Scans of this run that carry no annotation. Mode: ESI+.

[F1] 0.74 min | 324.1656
112.0877|20; 164.0944|31; 183.1502|25; 200.1518|22; 210.0906|100; 229.1562|30; 269.1630|41; 272.1366|96; 292.1671|59; 301.1622|21

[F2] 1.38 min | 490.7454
84.0800|5; 110.0705|10; 116.0705|11; 129.1015|11; 229.1550|5; 244.1284|7; 341.1828|5; 360.6876|100; 361.1890|41; 361.6897|10

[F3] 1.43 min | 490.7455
110.0713|8; 116.0699|13; 129.1015|8; 244.1297|7; 245.1290|6; 261.1250|5; 341.1822|5; 360.6873|100; 361.1895|43; 361.6892|9

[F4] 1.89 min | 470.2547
147.0746|10; 151.0878|7; 153.1382|7; 181.1337|29; 199.0912|8; 209.1287|9; 227.0873|17; 244.1293|100; 245.1312|12; 452.2511|6

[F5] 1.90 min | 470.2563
147.0766|11; 181.0989|9; 181.1333|32; 199.0898|9; 209.1303|14; 227.0872|14; 229.0993|8; 244.1297|100; 245.1340|11; 452.2506|8

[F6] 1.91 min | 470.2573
147.0774|12; 181.0965|7; 181.1336|35; 199.0894|7; 209.1298|10; 227.0857|13; 229.1000|11; 244.1296|100; 245.1325|10; 452.2513|6

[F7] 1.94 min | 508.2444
86.0949|6; 110.0693|32; 227.1106|18; 391.2039|9; 392.2067|2; 419.1984|14; 420.2021|3; 437.2047|3; 490.2339|3; 508.2447|100

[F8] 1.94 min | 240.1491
86.0949|100; 110.0699|55; 111.0700|16; 156.0740|14; 166.0611|30; 178.1311|31; 223.1527|17; 225.1193|14; 234.1173|17; 235.1164|32

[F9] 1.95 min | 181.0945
84.0429|6; 113.9596|4; 120.0552|4; 125.0397|3; 125.0695|42; 153.0532|4; 153.0992|13; 153.1359|7; 156.0520|3; 181.0947|100

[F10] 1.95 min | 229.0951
84.0410|2; 104.0490|2; 125.0676|26; 153.0624|2; 153.0980|7; 181.0928|100; 182.0958|9; 229.0952|44

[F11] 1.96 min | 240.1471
84.0498|10; 86.0941|64; 110.0673|100; 116.0664|9; 166.0566|43; 178.1293|16; 183.1326|8; 223.1487|13; 225.1144|19; 235.1078|20

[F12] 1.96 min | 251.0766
86.0909|25; 118.0782|18; 120.0799|35; 127.0850|25; 156.0800|20; 186.1820|17; 211.1354|24; 235.1387|24; 243.1237|19; 251.0765|100

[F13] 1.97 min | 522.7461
84.0787|19; 86.0932|74; 129.0972|21; 131.1133|18; 148.0544|35; 242.1408|17; 332.1354|100; 333.1386|19; 356.1742|20; 522.7446|18

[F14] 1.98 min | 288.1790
86.0921|100; 118.0806|12; 120.0746|10; 129.0965|38; 132.0963|7; 143.1113|23; 157.0916|13; 171.1050|31; 175.1000|25; 288.1819|11

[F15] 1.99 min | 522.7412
84.0770|28; 86.0926|79; 129.0962|34; 131.1106|21; 148.0535|34; 235.0818|19; 240.1257|19; 332.1312|100; 333.1322|20; 472.2192|18

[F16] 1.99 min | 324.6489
84.0772|14; 86.0921|32; 116.0651|100; 183.1411|59; 185.1555|46; 211.1358|68; 213.1508|27; 271.1348|16; 293.1524|15; 302.1347|26

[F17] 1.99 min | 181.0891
84.0388|5; 98.0570|2; 125.0384|2; 125.0656|34; 153.0600|4; 153.0949|11; 165.0803|2; 166.0634|2; 167.0425|2; 181.0895|100

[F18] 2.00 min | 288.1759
86.0911|100; 87.0943|5; 118.0796|7; 120.0736|4; 129.0946|22; 143.1098|10; 157.0880|8; 171.1030|22; 175.0980|23; 288.1756|8

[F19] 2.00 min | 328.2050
86.0910|45; 116.0635|100; 183.1389|33; 184.1402|5; 185.1548|82; 186.1575|7; 211.1320|19; 213.1471|44; 214.1512|7; 229.1424|12

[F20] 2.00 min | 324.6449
84.0758|16; 86.0915|73; 116.0638|100; 183.1390|82; 185.1534|46; 211.1323|77; 213.1491|32; 229.1426|16; 293.1472|14; 302.1336|47

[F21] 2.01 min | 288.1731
86.0904|100; 87.0931|5; 118.0783|9; 129.0933|17; 132.0926|2; 143.1086|8; 157.0857|6; 171.1014|25; 175.0966|28; 288.1732|8

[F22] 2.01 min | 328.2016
86.0905|58; 116.0627|95; 183.1365|34; 184.1382|6; 185.1529|100; 186.1564|11; 211.1297|27; 213.1458|46; 229.1390|10; 244.1497|9

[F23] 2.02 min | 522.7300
84.0750|25; 86.0907|86; 129.0928|37; 131.1074|20; 148.0500|29; 185.0793|24; 235.0775|26; 242.1347|22; 332.1242|100; 472.2098|25

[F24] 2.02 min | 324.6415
86.0908|50; 116.0623|100; 130.0560|32; 138.0464|25; 159.0809|21; 183.1387|80; 185.1522|54; 211.1311|80; 213.1452|39; 302.1301|31

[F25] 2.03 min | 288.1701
86.0894|100; 87.0928|5; 118.0768|8; 129.0918|13; 143.1070|7; 157.0845|4; 171.0996|21; 172.1027|2; 175.0942|27; 288.1692|7

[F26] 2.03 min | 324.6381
86.0897|50; 116.0612|92; 130.0543|24; 159.0807|25; 183.1344|100; 185.1508|59; 188.0544|29; 211.1277|73; 213.1445|24; 302.1278|29

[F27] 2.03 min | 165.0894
96.0565|1; 120.0730|3; 121.0658|2; 122.0742|18; 123.0825|19; 124.0778|1; 138.0843|1; 147.0784|3; 150.1175|1; 165.0899|100

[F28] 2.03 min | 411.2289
86.0896|2; 110.0649|3; 116.0610|8; 119.0393|2; 136.0658|12; 171.1356|8; 199.1303|4; 213.1061|100; 214.1093|12; 227.0951|4

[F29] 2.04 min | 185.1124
86.0888|42; 87.0918|2; 112.1018|14; 114.0806|4; 140.0953|11; 157.1204|18; 158.1235|2; 161.0291|1; 170.0333|1; 185.1125|100

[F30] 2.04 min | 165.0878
84.0892|1; 84.9520|4; 107.0393|1; 121.0659|2; 122.0729|20; 123.0799|16; 147.0741|3; 150.0634|1; 161.9978|1; 165.0877|100

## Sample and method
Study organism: Escherichia coli
Acquired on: maXis 4G
Material: culture supernatant
Extract: solid-phase extraction, methanol eluate
Medium: tryptic soy broth
Dataset: AMG Bloom Attack
Keywords: bacteria, cultures, bloom
